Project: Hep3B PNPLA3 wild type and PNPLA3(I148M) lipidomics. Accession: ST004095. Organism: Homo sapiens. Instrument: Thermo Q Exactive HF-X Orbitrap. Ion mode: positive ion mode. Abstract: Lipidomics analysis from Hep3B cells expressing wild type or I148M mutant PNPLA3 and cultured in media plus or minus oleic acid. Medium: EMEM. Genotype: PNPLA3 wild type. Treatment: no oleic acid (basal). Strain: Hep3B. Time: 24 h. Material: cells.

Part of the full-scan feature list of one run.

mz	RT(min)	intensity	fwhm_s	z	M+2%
716.4623	9.20	3.1e6	12	1	20
1356.0054	9.20	1.5e6	9	1	45
768.4755	9.20	1.2e6	13	-	-
864.5734	9.20	1.0e6	10	1	-
802.5969	9.20	6.2e5	14	-	-
739.5123	9.21	1.2e6	11	-	-
637.6235	9.21	1.0e6	9	1	-
751.5674	9.21	9.3e5	12	-	-
712.0142	9.21	6.3e5	4	-	-
842.5883	9.21	5.9e5	13	-	-
595.4713	9.22	1.1e6	8	1	-
1379.0576	9.22	9.6e5	8	1	-
1413.9894	9.22	7.2e5	7	1	-
696.1560	9.22	6.4e5	9	-	-
707.0235	9.22	6.1e5	13	-	-
758.4720	9.24	1.6e6	7	1	-
824.5790	9.27	2.5e6	16	1	-
822.5678	9.27	8.1e5	26	1	-
826.5347	9.29	5.9e6	15	1	-
800.5782	9.29	1.8e6	11	1	-
788.5173	9.29	1.4e6	10	1	-
635.4841	9.29	7.2e5	13	-	-
848.5858	9.29	5.7e5	16	-	-
659.5119	9.30	1.2e6	11	-	-
682.5607	9.30	7.8e5	4	-	-
1482.0510	9.30	5.9e5	11	-	-
636.4586	9.31	9.2e5	7	-	-
227.0701	9.31	9.0e5	187	-	-
684.6110	9.33	1.1e6	79	-	-
749.5593	9.33	1.1e6	22	-	-
1382.0211	9.33	1.1e6	9	1	-
1010.6628	9.33	1.0e6	6	1	-
794.4920	9.33	1.0e6	20	-	-
842.5085	9.33	6.7e5	12	-	-
704.4075	9.33	6.5e5	8	-	-
727.0054	9.33	5.9e5	14	-	-
1408.0359	9.34	1.7e6	14	-	-
715.5117	9.34	7.3e5	12	2	-
752.5780	9.34	6.6e5	44	-	-
742.4771	9.36	2.9e6	20	1	19
704.4640	9.36	1.7e6	22	1	-
634.4791	9.36	1.6e6	17	-	-
840.5723	9.36	1.4e6	12	1	-
337.2732	9.36	9.8e5	29	-	-
710.5286	9.36	7.5e5	9	-	-
862.4776	9.36	6.9e5	20	-	-
748.5535	9.37	1.9e6	31	-	-
816.5734	9.37	6.3e5	9	-	-
1409.0402	9.39	1.4e6	16	1	-
708.5326	9.39	1.3e6	10	-	-
1440.0052	9.39	6.3e5	12	-	-
784.4879	9.40	2.7e6	8	1	-
905.5151	9.40	2.2e6	6	1	-
699.0842	9.40	2.2e6	16	-	-
1466.0202	9.40	1.7e6	7	1	51
790.5567	9.40	1.6e6	22	-	-
214.3905	9.40	1.1e6	13	-	-
1587.0465	9.40	8.9e5	5	1	-
1243.7508	9.40	8.1e5	6	1	-
942.5801	9.40	8.1e5	7	-	-
1645.0293	9.40	7.2e5	5	1	-
1509.0696	9.40	6.5e5	15	-	-
621.4866	9.42	3.3e6	7	1	-
812.5225	9.42	2.1e6	7	1	42
724.4914	9.42	1.2e6	8	1	-
795.5513	9.42	1.2e6	17	1	-
1524.0027	9.42	6.6e5	4	1	-
1516.0335	9.42	5.7e5	10	1	-
850.5951	9.43	8.5e5	19	1	-
711.0361	9.43	8.2e5	14	-	-
880.5841	9.45	4.6e6	12	1	16
710.0223	9.45	2.0e6	16	-	-
874.5566	9.45	1.6e6	9	1	-
700.0766	9.45	8.1e5	16	-	-
748.5121	9.45	7.8e5	12	-	-
704.8748	9.45	5.9e5	12	-	-
909.5471	9.46	3.2e6	8	1	-
698.5558	9.46	8.8e5	10	-	-
760.6333	9.46	8.4e5	9	-	-
649.5180	9.48	7.1e6	8	1	13
662.4748	9.48	6.8e6	7	1	8
1458.0500	9.48	1.6e6	8	1	-
931.5283	9.48	1.3e6	7	1	-
844.5060	9.48	5.9e5	6	-	-
521.4563	9.49	8.0e5	6	1	-
792.4914	9.51	1.1e6	10	1	-
1434.0512	9.52	1.5e6	17	1	-
682.4802	9.54	1.2e6	7	1	-
775.5753	9.54	8.0e5	21	-	-
750.5063	9.57	4.5e6	8	1	-
677.5587	9.57	3.0e6	11	1	13
700.5269	9.57	2.2e6	14	-	-
768.4925	9.57	2.0e6	16	-	-
1436.0578	9.57	6.7e5	13	-	-
608.4640	9.58	3.2e6	13	1	-
549.4868	9.58	2.8e6	6	1	-
830.4976	9.60	2.1e6	8	1	-
801.5960	9.60	8.7e5	14	1	-
708.4793	9.60	6.4e5	5	-	-
566.4177	9.61	4.4e6	8	1	-
571.4714	9.61	1.3e6	7	-	-
1484.0656	9.61	9.1e5	14	1	63
701.5318	9.61	7.5e5	16	-	-
1534.0837	9.61	5.9e5	11	-	-
214.3891	9.63	1.1e6	11	-	-
1511.0863	9.63	8.8e5	14	-	-
730.5968	9.64	1.7e6	25	1	-
769.4969	9.64	1.2e6	19	1	-
780.6185	9.64	1.0e6	6	-	-
784.5663	9.64	9.1e5	15	-	-
773.5305	9.64	6.9e5	30	-	-
575.5028	9.66	6.2e6	10	1	-
852.5583	9.66	6.1e6	10	1	-
818.5077	9.66	1.6e6	10	1	45
547.4715	9.66	1.5e6	7	1	-
857.5136	9.66	1.2e6	8	-	-
780.4687	9.66	1.2e6	19	1	-
786.9687	9.66	1.0e6	10	1	-
774.2161	9.66	9.1e5	13	-	-
1460.0643	9.66	8.8e5	26	1	58
791.5598	9.66	6.8e5	26	-	-
925.2688	9.67	2.5e6	5	1	41
724.7979	9.67	1.5e6	12	-	-
736.3442	9.67	1.5e6	14	-	-
780.6380	9.67	1.4e6	8	-	-
1510.0824	9.67	1.2e6	12	-	-
856.5111	9.67	1.1e6	7	-	-
736.5478	9.67	6.8e5	13	-	-
725.7911	9.67	6.3e5	28	-	-
737.3586	9.67	6.1e5	29	-	-
924.2689	9.69	2.6e6	6	-	-
774.5706	9.70	1.6e6	29	-	-
734.5482	9.70	1.0e6	20	-	-
730.6363	9.70	9.7e5	6	-	-
730.4167	9.70	8.0e5	5	-	-
325.2732	9.70	7.8e5	15	-	-
577.5099	9.70	6.1e5	7	-	-
767.5980	9.72	7.5e5	21	-	-
726.5429	9.73	1.9e6	14	1	-
760.4861	9.73	1.6e6	10	1	-
897.4824	9.73	9.7e5	5	1	-
812.5435	9.73	7.1e5	7	-	-
1563.0487	9.73	6.9e5	4	1	70
881.5143	9.75	5.4e6	7	1	16
1735.0847	9.75	2.4e6	4	1	65
1249.7381	9.75	2.2e6	12	1	33
1589.0611	9.75	1.4e6	7	1	-
214.3913	9.75	1.4e6	5	-	-
721.5853	9.75	1.3e6	9	-	-
1718.0622	9.75	1.2e6	4	1	52
708.5537	9.75	7.6e5	12	-	-
1639.0780	9.75	7.0e5	5	1	-
361.2733	9.75	5.8e5	12	-	-
1040.6722	9.76	4.1e6	7	1	17
1244.7821	9.76	4.1e6	6	1	26
1597.0295	9.76	2.4e6	5	1	57
717.5256	9.76	2.1e6	16	-	-
313.2734	9.76	1.4e6	7	-	-
1468.0361	9.76	1.3e6	11	1	-
766.5945	9.76	1.3e6	19	-	-
597.4873	9.78	4.9e6	7	1	-
840.5732	9.78	2.2e6	13	-	-
1518.0514	9.78	7.8e5	8	1	60
799.5692	9.78	7.8e5	10	-	-
1477.0116	9.78	6.9e5	6	-	-
523.4717	9.79	2.0e6	5	1	-
750.5630	9.79	1.9e6	12	1	-
1761.0992	9.79	1.9e6	4	1	74
1744.0756	9.79	9.9e5	5	1	-
340.2924	9.79	9.5e5	17	-	-
603.2916	9.79	8.0e5	11	-	-
369.3509	9.79	5.8e5	10	-	-
711.5399	9.81	3.5e6	17	1	13
1623.0487	9.81	2.2e6	6	1	52
826.5939	9.81	1.5e6	20	-	-
694.8810	9.81	6.8e5	9	-	-
684.2978	9.81	6.0e5	8	-	-
841.5778	9.82	1.3e6	12	1	-
1615.0798	9.82	1.0e6	10	1	45
387.2888	9.82	1.0e6	16	-	-
676.5256	9.82	8.1e5	25	-	-
690.5048	9.82	6.8e5	10	-	-
1575.1034	9.82	6.6e5	7	-	-
1620.0411	9.82	5.9e5	10	-	-
1787.1157	9.84	3.2e6	7	1	59
822.5268	9.84	1.7e6	15	-	-
1770.0891	9.84	8.4e5	7	1	82
907.5301	9.85	6.4e6	9	1	20
827.5992	9.85	8.4e5	15	-	-
850.5967	9.85	6.8e5	19	-	-
816.5732	9.85	6.0e5	21	-	-
923.4959	9.87	1.2e6	11	1	-
1793.0725	9.87	9.1e5	4	-	-
838.5567	9.87	9.0e5	9	1	-
762.6714	9.87	6.0e5	14	-	-
214.3889	9.88	1.1e6	12	-	-
929.5116	9.88	1.0e6	8	1	-
906.5938	9.88	1.0e6	12	-	-
764.5206	9.90	6.9e6	7	1	-
878.6196	9.90	8.9e5	12	1	-
571.4609	9.90	6.9e5	29	-	-
1641.0937	9.90	6.4e5	8	1	-
928.5904	9.91	3.3e6	10	-	-
651.5342	9.91	2.5e6	9	1	-
743.5401	9.91	1.9e6	32	-	-
930.5989	9.91	9.2e5	7	-	-
1619.0341	9.91	8.5e5	12	-	-
1669.0516	9.91	6.8e5	5	1	-
282.2788	9.91	5.9e5	11	-	-
881.5876	9.92	6.5e5	13	-	-
800.5891	9.94	1.2e6	12	-	-
794.5078	9.94	8.3e5	12	1	-
549.4870	9.96	7.2e6	17	1	9
814.5359	9.96	1.8e6	10	1	19
929.5942	9.96	1.7e6	10	-	-
806.4948	9.96	1.4e6	7	1	-
756.4887	9.96	1.0e6	13	-	-
719.5700	9.97	3.6e6	10	1	-
722.5324	9.97	2.6e6	10	1	-
879.5790	9.97	1.7e6	12	-	-
721.5013	9.97	1.5e6	8	-	-
720.4942	9.97	1.1e6	7	-	-
911.5647	9.97	1.1e6	10	1	-
760.5849	10.00	2.4e6	5	1	-
573.4877	10.00	1.7e6	7	1	-
861.5467	10.00	1.1e6	11	-	-
786.6007	10.00	8.3e5	5	-	-
769.4966	10.00	6.7e5	10	-	-
742.5373	10.01	4.0e6	41	-	-
878.5740	10.01	3.3e6	12	-	-
601.5178	10.01	2.6e6	11	1	20
840.5492	10.05	8.7e5	5	-	-
823.5310	10.05	8.7e5	13	-	-
704.5782	10.05	8.3e5	7	-	-
715.5729	10.06	2.9e6	13	1	-
832.5112	10.06	1.3e6	7	1	-
1484.0658	10.06	1.1e6	10	-	-
689.5264	10.06	6.2e5	4	-	-
722.5695	10.07	1.6e6	13	-	-
686.5568	10.07	8.8e5	9	-	-
786.5589	10.07	7.7e5	11	-	-
1472.0659	10.09	1.1e6	8	1	53
1590.0703	10.09	8.8e5	3	1	-
864.5077	10.09	7.7e5	13	-	-
757.5154	10.09	7.7e5	8	-	-
1532.0603	10.09	6.1e5	4	-	-
818.5082	10.10	4.3e6	13	1	26
1583.0857	10.10	2.3e6	6	1	-
1536.1009	10.10	2.1e6	10	1	41
1510.0831	10.10	1.7e6	11	-	-
409.7536	10.10	1.6e6	11	-	-
799.5285	10.10	1.6e6	8	2	-
1512.0897	10.10	1.4e6	9	-	-
1485.0696	10.10	1.1e6	5	-	-
864.5609	10.10	8.0e5	7	-	-
1572.0914	10.10	7.8e5	4	-	-
821.5786	10.10	7.7e5	7	-	-
871.5246	10.10	6.7e5	9	-	-
836.5439	10.12	3.9e6	12	1	-
824.5913	10.12	2.7e6	15	1	-
214.3920	10.12	1.7e6	14	-	-
1192.8074	10.12	1.5e6	4	2	-
781.4474	10.12	1.2e6	9	-	-
798.5293	10.12	1.2e6	7	-	-
803.0367	10.12	1.1e6	10	-	-
774.2133	10.13	5.0e6	6	-	-
786.9713	10.13	4.9e6	6	-	-
1046.6576	10.13	2.6e6	10	1	-
775.2045	10.13	2.6e6	6	-	-
787.9864	10.13	2.4e6	6	-	-
1499.0885	10.13	2.3e6	9	1	-
791.5405	10.13	1.6e6	23	2	-
1582.0816	10.13	1.4e6	7	-	-
813.3080	10.13	1.0e6	10	-	-
1541.0611	10.13	9.5e5	6	-	-
1194.3196	10.13	6.8e5	8	-	-
1065.7056	10.13	5.9e5	12	-	-
1586.1148	10.15	3.4e6	12	1	52
520.5082	10.15	2.5e6	6	1	-
1006.6676	10.15	2.2e6	7	1	-
1511.0860	10.15	1.4e6	11	-	-
1181.8164	10.15	1.2e6	6	-	-
870.5224	10.15	1.1e6	13	-	-
1556.0750	10.15	8.9e5	13	-	-
1804.2244	10.15	6.7e5	4	1	-
1041.7024	10.16	4.3e6	7	1	-
838.5515	10.16	7.2e5	7	-	-
1498.0860	10.18	2.0e6	11	-	-
702.5356	10.18	1.2e6	43	-	-
1589.1257	10.19	8.2e5	7	-	-
852.5584	10.21	1.8e6	6	1	-
890.5759	10.21	1.6e6	10	1	-
914.5747	10.21	1.5e6	7	-	-
844.5263	10.21	1.4e6	13	1	-
613.5196	10.21	1.3e6	9	1	-
799.9138	10.21	1.0e6	13	-	-
1557.0694	10.21	8.4e5	10	1	-
665.5311	10.22	1.7e6	16	-	-
637.5195	10.22	1.1e6	4	-	-
1612.1305	10.22	9.9e5	11	1	-
1541.0438	10.22	8.1e5	5	1	-
201.6386	10.22	6.5e5	15	-	-
201.6433	10.22	6.2e5	15	-	-
302.7945	10.22	6.0e5	17	-	-
786.5292	10.24	2.1e6	7	-	-
1524.1011	10.24	9.1e5	13	1	-
850.6044	10.24	8.9e5	16	-	-
1518.0508	10.25	4.8e6	8	1	55
1476.0036	10.25	3.5e6	5	1	41
752.5581	10.25	1.6e6	13	1	-
1456.0372	10.25	1.2e6	7	1	63
615.4864	10.25	7.9e5	23	-	-
1544.0690	10.27	4.3e6	11	1	57
570.5465	10.27	3.8e6	6	1	-
847.6011	10.27	3.5e6	5	1	-
760.4863	10.27	3.2e6	4	-	-
840.5744	10.27	1.6e6	7	-	-
842.5872	10.27	7.9e5	10	-	-
776.4604	10.27	7.3e5	4	-	-
385.2732	10.28	1.4e6	8	-	-
341.3050	10.28	1.1e6	7	-	-
527.4340	10.28	8.0e5	15	-	-
571.4609	10.28	6.6e5	22	-	-
666.5332	10.28	6.0e5	6	-	-
1502.0204	10.30	3.0e6	6	1	74
1483.0573	10.30	1.2e6	11	1	-
1468.0396	10.30	6.4e5	6	1	-
749.5320	10.31	3.2e6	13	1	-
1521.0696	10.31	1.6e6	12	-	-
1570.0823	10.31	1.5e6	12	1	63
1494.0537	10.31	1.4e6	14	1	60
676.4909	10.33	2.3e6	9	1	-
1505.0361	10.33	6.8e5	7	-	-
664.5265	10.34	3.6e6	19	-	-
1513.0468	10.34	8.7e5	7	1	-
313.3208	10.34	6.8e5	15	-	-
563.5030	10.34	6.4e5	7	-	-
766.5595	10.36	5.2e6	11	1	-
861.5472	10.36	4.2e6	7	1	-
1625.0634	10.36	9.2e5	5	1	68
883.5303	10.36	7.1e5	6	-	-
313.2733	10.37	6.1e6	14	1	-
786.4999	10.37	4.7e6	8	1	15
1528.0366	10.37	3.5e6	8	1	58
1547.0809	10.37	1.5e6	14	1	-
1482.0513	10.37	1.4e6	11	-	-
1508.0665	10.37	1.0e6	10	1	-
1522.0763	10.37	8.4e5	12	-	-
771.5163	10.37	8.2e5	10	1	-
540.4466	10.39	1.0e6	23	-	-
1539.0621	10.39	9.6e5	6	1	52
384.3255	10.39	8.5e5	18	-	-
758.3825	10.39	6.6e5	8	-	-
1649.0624	10.39	6.2e5	3	1	-
574.4466	10.39	6.2e5	8	-	-
840.5536	10.40	1.7e6	8	1	-
589.5183	10.40	1.2e6	10	1	-
849.5474	10.40	9.6e5	10	-	-
762.5084	10.40	8.0e5	14	-	-
826.5982	10.40	7.8e5	19	1	-
770.7376	10.40	7.2e5	7	-	-
1532.0730	10.40	7.2e5	13	-	-
724.1989	10.40	5.9e5	11	-	-
822.5271	10.42	6.7e6	8	1	21
885.5481	10.42	3.9e6	7	1	-
492.4770	10.42	3.4e6	7	1	-
707.6050	10.42	3.0e6	14	-	-
727.6701	10.42	1.0e6	14	1	-
907.5305	10.42	7.3e5	6	1	-
743.6763	10.42	6.4e5	7	-	-
930.5971	10.42	6.3e5	9	-	-
468.3887	10.42	6.2e5	23	-	-
637.5195	10.42	5.8e5	7	-	-
729.6608	10.43	4.5e6	13	1	-
887.5622	10.43	3.8e6	10	1	-
882.5997	10.43	3.5e6	19	1	-
510.4876	10.43	2.6e6	7	1	-
716.5681	10.43	2.2e6	10	-	-
667.6606	10.43	1.2e6	14	-	-
848.5436	10.43	1.1e6	8	-	-
691.5734	10.43	1.0e6	10	-	-
734.5673	10.43	8.9e5	12	-	-
723.5735	10.43	7.4e5	12	-	-
885.6050	10.43	5.9e5	5	-	-
726.5060	10.45	7.2e6	8	1	-
741.5235	10.45	6.6e6	28	-	-
702.6507	10.45	6.4e6	15	-	-
734.5329	10.45	1.9e6	10	1	25
532.4698	10.45	1.7e6	7	1	-
698.5555	10.45	1.4e6	10	1	-
866.5807	10.45	1.2e6	18	1	-
854.5664	10.45	7.7e5	18	-	-
834.5258	10.45	6.6e5	12	1	-
702.5064	10.46	7.0e6	8	-	-
862.6244	10.46	3.7e6	9	1	20
816.5488	10.46	2.4e6	11	1	-
797.5301	10.46	2.4e6	11	1	-
651.5344	10.46	1.9e6	10	1	-
929.5946	10.46	1.7e6	10	-	-
738.5461	10.46	1.2e6	7	1	-
